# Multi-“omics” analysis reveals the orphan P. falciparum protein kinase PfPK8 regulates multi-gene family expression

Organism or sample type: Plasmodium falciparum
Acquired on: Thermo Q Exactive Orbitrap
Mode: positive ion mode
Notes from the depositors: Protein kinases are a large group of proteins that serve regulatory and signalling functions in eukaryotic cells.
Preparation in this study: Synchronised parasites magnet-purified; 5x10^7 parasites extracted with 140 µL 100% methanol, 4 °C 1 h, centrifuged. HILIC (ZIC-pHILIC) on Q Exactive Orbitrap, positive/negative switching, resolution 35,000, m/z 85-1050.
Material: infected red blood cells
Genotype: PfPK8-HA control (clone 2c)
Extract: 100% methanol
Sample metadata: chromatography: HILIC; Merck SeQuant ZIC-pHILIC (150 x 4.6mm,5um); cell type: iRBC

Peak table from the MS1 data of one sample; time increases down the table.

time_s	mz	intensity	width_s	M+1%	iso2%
827	290.172	4.3e5	14	-	-
827	230.066	4.2e5	12	-	-
827	248.076	2.9e5	12	-	-
827	284.222	2.3e5	24	-	-
827	167.034	2.2e5	18	-	-
827	146.165	1.6e5	8	-	-
827	569.193	1.4e5	7	-	-
827	364.135	1.3e5	11	-	-
828	133.061	7.8e5	12	-	-
828	144.982	7.7e5	107	-	-
828	190.071	6.9e5	11	-	-
828	309.129	4.3e5	15	-	-
828	170.042	3.8e5	11	-	-
828	100.112	2.1e5	5	-	-
828	300.085	2.0e5	19	-	-
828	255.059	2.0e5	8	-	-
828	495.102	1.6e5	13	-	-
828	85.064	1.4e5	24	-	-
829	205.068	1.1e6	10	-	-
829	221.042	2.3e5	9	-	-
829	342.166	2.2e5	48	-	-
829	273.052	1.5e5	7	-	-
829	339.754	1.4e5	4	-	-
829	212.074	2.6e5	34	-	-
829	340.315	2.5e5	15	45	-
829	340.717	2.1e5	12	-	-
829	553.264	1.9e5	12	-	-
829	566.218	1.9e5	12	-	-
829	335.064	1.6e5	11	-	-
829	547.211	1.5e5	10	-	-
829	168.077	1.3e5	11	-	-
829	347.249	1.3e5	9	-	-
829	453.427	1.2e5	7	-	-
830	233.077	1.2e6	13	21	-
831	285.070	6.1e5	8	-	-
831	304.114	4.9e5	11	-	-
831	301.043	3.1e5	10	-	-
831	380.130	1.9e5	10	-	-
831	131.053	1.7e5	17	-	-
831	909.286	1.3e5	5	-	-
831	204.098	1.2e5	8	-	-
832	200.113	9.1e5	13	-	-
832	100.076	9.0e5	29	-	-
832	156.077	3.4e5	68	-	-
832	508.261	2.6e5	8	-	-
832	245.205	2.2e5	16	-	-
832	177.091	1.9e5	44	-	-
832	235.634	1.9e5	7	-	-
832	150.026	1.4e5	10	-	-
832	702.069	1.2e5	9	-	-
833	410.140	1.0e6	9	25	44
833	134.045	8.5e5	14	-	-
833	686.098	8.2e5	10	29	-
833	675.106	6.8e5	8	54	-
833	253.085	6.0e5	11	-	-
833	165.076	5.9e5	11	-	-
833	148.048	4.7e5	20	-	-
833	166.050	4.5e5	55	-	-
833	147.065	4.0e5	12	-	-
833	469.338	3.4e5	60	-	-
833	1007.162	3.2e5	7	-	-
833	456.209	3.2e5	35	-	-
833	361.207	2.7e5	15	-	-
833	129.055	2.7e5	14	-	-
833	289.164	2.2e5	8	44	-
833	400.138	2.1e5	8	-	-
833	351.250	1.9e5	6	-	-
833	544.236	1.7e5	14	-	-
833	250.092	1.5e5	8	-	-
833	724.082	1.3e5	4	-	-
833	366.151	1.3e5	8	-	-
834	245.077	3.1e5	10	-	-
834	215.618	3.0e5	6	-	-
834	340.304	2.9e5	9	-	-
834	306.130	1.3e5	18	-	-
836	1006.662	5.6e5	9	-	-
836	104.107	4.0e5	30	-	-
836	966.175	2.7e5	10	-	-
836	526.875	1.8e5	6	-	-
837	995.670	7.9e5	9	87	-
837	342.141	5.5e5	13	-	-
837	267.097	5.2e5	10	-	-
837	570.171	4.2e5	12	-	-
838	332.529	5.6e5	13	-	-
838	828.646	2.5e5	13	86	-
838	993.177	2.2e5	13	-	-
838	166.027	2.0e5	13	-	-
839	303.068	1.1e6	14	8	-
839	525.061	2.8e5	8	-	-
840	136.062	9.5e5	13	-	-
840	97.029	4.8e5	9	-	-
840	235.688	4.7e5	7	-	-
840	402.268	4.7e5	216	-	-
840	299.712	3.3e5	5	-	-
840	697.540	3.2e5	6	-	-
840	300.203	3.1e5	14	-	-
840	429.039	3.0e5	8	-	-
840	136.057	2.5e5	14	-	-
840	195.122	2.2e5	9	-	-
840	262.051	1.4e5	17	-	-
841	1149.214	7.3e5	12	117	-
841	173.092	2.1e5	17	-	-
842	334.066	8.3e5	10	-	-
842	497.199	6.7e5	14	24	-
842	107.911	2.6e5	9	-	-
843	291.064	8.5e5	12	-	-
843	1124.742	7.0e5	9	64	-
843	184.055	4.1e5	8	-	-
843	247.140	3.0e5	7	-	-
843	124.059	1.5e5	10	-	-
843	123.059	1.3e5	15	-	-
844	710.309	6.7e5	11	22	-
844	971.701	5.6e5	8	-	-
844	245.629	4.5e5	6	-	-
844	430.722	3.0e5	4	-	-
844	148.069	2.1e5	5	-	-
844	242.629	1.6e5	11	-	-
845	233.059	1.3e6	14	-	-
845	162.021	5.8e5	10	-	-
845	332.603	5.5e5	14	-	-
845	290.081	4.0e5	11	-	-
845	214.119	3.1e5	10	-	-
845	413.790	2.9e5	10	-	-
845	174.087	2.9e5	10	-	-
845	1100.772	2.4e5	6	-	-
845	519.179	4.9e5	18	-	-
845	664.233	4.8e5	9	-	-
845	615.227	1.2e5	9	-	-
846	1125.240	6.3e5	8	72	-
846	491.254	5.9e5	10	-	-
846	230.079	3.5e5	11	-	-
846	599.401	3.0e5	9	-	-
846	312.091	3.0e5	5	-	-
846	355.659	2.7e5	17	-	-
847	520.176	4.9e5	10	20	-
848	338.182	6.7e5	13	-	-
848	923.260	2.8e5	8	-	-
848	993.178	2.2e5	8	-	-
848	425.166	2.1e5	9	-	-
848	142.032	2.0e5	14	-	-
848	1136.231	1.2e5	9	-	-
849	505.261	4.5e5	11	-	-
849	245.059	3.3e5	8	-	-
849	439.193	2.9e5	15	-	-
849	200.068	1.8e5	11	-	-
850	213.090	4.4e5	11	-	-
850	309.057	2.6e5	7	-	-
850	697.539	2.5e5	12	-	-
850	789.617	1.8e5	30	-	-
850	220.101	1.7e5	10	-	-
851	922.258	4.1e5	10	-	-
852	637.156	5.0e5	12	-	-
852	237.565	5.0e5	10	-	-
852	304.114	3.9e5	8	-	-
852	722.159	3.1e5	8	-	-
852	151.096	3.1e5	4	-	-
852	1029.243	1.7e5	6	80	-
852	882.603	1.5e5	12	-	-
852	115.075	1.5e5	9	-	-
853	239.139	7.7e5	11	10	-
853	231.139	4.7e5	10	-	-
853	875.699	3.5e5	8	111	-
853	463.277	2.8e5	10	-	-
853	264.100	2.4e5	10	-	-
853	1087.285	2.1e5	5	-	-
854	199.101	6.0e5	9	23	-
854	145.049	3.6e5	9	-	-
854	473.192	2.3e5	8	-	-
854	933.744	2.1e5	5	-	-
854	364.719	2.1e5	9	-	-
854	686.097	2.0e5	7	-	-
854	266.142	2.0e5	8	-	-
854	851.231	1.9e5	6	-	-
854	780.703	1.9e5	6	-	-
854	419.315	1.7e5	9	-	-
855	733.148	1.7e5	5	-	-
855	329.243	1.5e5	37	-	-
855	212.073	1.4e5	7	-	-
855	162.076	1.3e5	10	-	-
856	780.203	1.3e6	9	37	13
856	491.157	7.0e5	17	-	-
856	132.075	3.5e5	7	-	-
856	227.677	2.5e5	5	-	-
856	526.373	2.5e5	20	78	-
856	804.673	1.9e5	7	-	-
856	349.767	1.8e5	13	-	-
856	127.039	1.4e5	6	-	-
856	393.149	1.3e5	7	-	-
857	180.087	1.4e6	13	-	-
857	252.108	6.5e5	10	-	-
857	346.047	5.9e5	20	-	-
857	276.119	4.8e5	11	-	-
857	430.193	3.7e5	13	-	-
857	802.183	3.7e5	7	-	-
857	363.079	3.5e5	11	-	-
857	626.660	3.2e5	5	78	-
857	284.222	2.4e5	9	-	-
857	958.216	1.8e5	5	-	-
857	260.170	1.8e5	7	-	-
857	219.026	1.7e5	5	-	-
